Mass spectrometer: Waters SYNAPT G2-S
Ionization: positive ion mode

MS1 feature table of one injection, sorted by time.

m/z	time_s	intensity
615.218	1097	9.3e2
487.503	1097	7.2e2
372.329	1097	6.9e2
253.191	1097	6.6e2
665.455	1097	5.8e2
214.252	1102	2.0e3
683.201	1102	1.4e3
687.158	1102	1.1e3
803.234	1102	9.9e2
796.731	1102	9.6e2
748.264	1102	9.0e2
162.055	1102	7.9e2
280.190	1102	7.3e2
631.141	1106	1.4e3
609.158	1106	1.2e3
750.517	1106	1.0e3
347.307	1106	9.0e2
800.331	1106	8.3e2
770.258	1106	8.2e2
717.214	1106	7.4e2
849.381	1106	7.0e2
721.146	1111	2.0e3
803.340	1111	1.3e3
687.240	1111	1.0e3
722.254	1111	9.1e2
239.148	1111	7.8e2
601.125	1111	7.4e2
639.180	1115	2.4e3
184.181	1115	1.3e3
774.207	1115	1.2e3
743.175	1115	9.2e2
259.282	1115	7.9e2
325.211	1115	6.3e2
786.317	1120	3.3e3
789.207	1120	2.9e3
848.237	1120	2.7e3
240.268	1120	2.3e3
555.222	1120	1.6e3
283.174	1120	1.3e3
782.242	1120	1.3e3
691.140	1120	1.2e3
786.585	1120	1.1e3
635.174	1120	1.1e3
415.252	1120	1.0e3
744.211	1120	1.0e3
593.153	1120	1.0e3
812.277	1120	7.1e2
327.382	1120	6.9e2
757.243	1120	6.9e2
801.206	1123	1.1e3
784.194	1123	1.1e3
534.109	1123	1.1e3
718.254	1123	1.0e3
715.173	1123	1.0e3
837.208	1123	1.0e3
841.298	1123	8.6e2
137.046	1123	6.8e2
182.190	1123	6.3e2
517.171	1127	1.5e3
775.223	1127	1.1e3
167.154	1127	9.7e2
840.402	1127	9.3e2
721.265	1132	2.4e3
231.251	1132	1.2e3
730.205	1132	1.1e3
787.326	1132	1.1e3
761.323	1132	1.0e3
499.150	1132	9.5e2
808.300	1132	9.0e2
526.212	1132	9.0e2
411.285	1132	8.8e2
817.242	1132	7.9e2
537.209	1132	7.4e2
835.181	1135	2.4e3
743.193	1135	2.1e3
713.215	1135	2.0e3
333.169	1135	1.3e3
819.229	1135	1.1e3
840.382	1135	1.0e3
658.075	1135	1.0e3
549.146	1135	9.3e2
429.318	1135	7.7e2
822.756	1135	7.2e2
721.150	1140	2.1e3
743.293	1140	2.0e3
747.261	1140	1.8e3
683.197	1140	1.5e3
717.256	1140	1.3e3
774.219	1140	1.2e3
325.328	1140	1.1e3
785.203	1140	8.8e2
153.139	1140	8.1e2
823.364	1140	6.9e2
308.232	1140	6.3e2
743.227	1144	4.4e3
725.217	1144	2.9e3
837.245	1144	1.7e3
804.226	1144	1.4e3
773.180	1144	9.1e2
687.159	1144	8.9e2
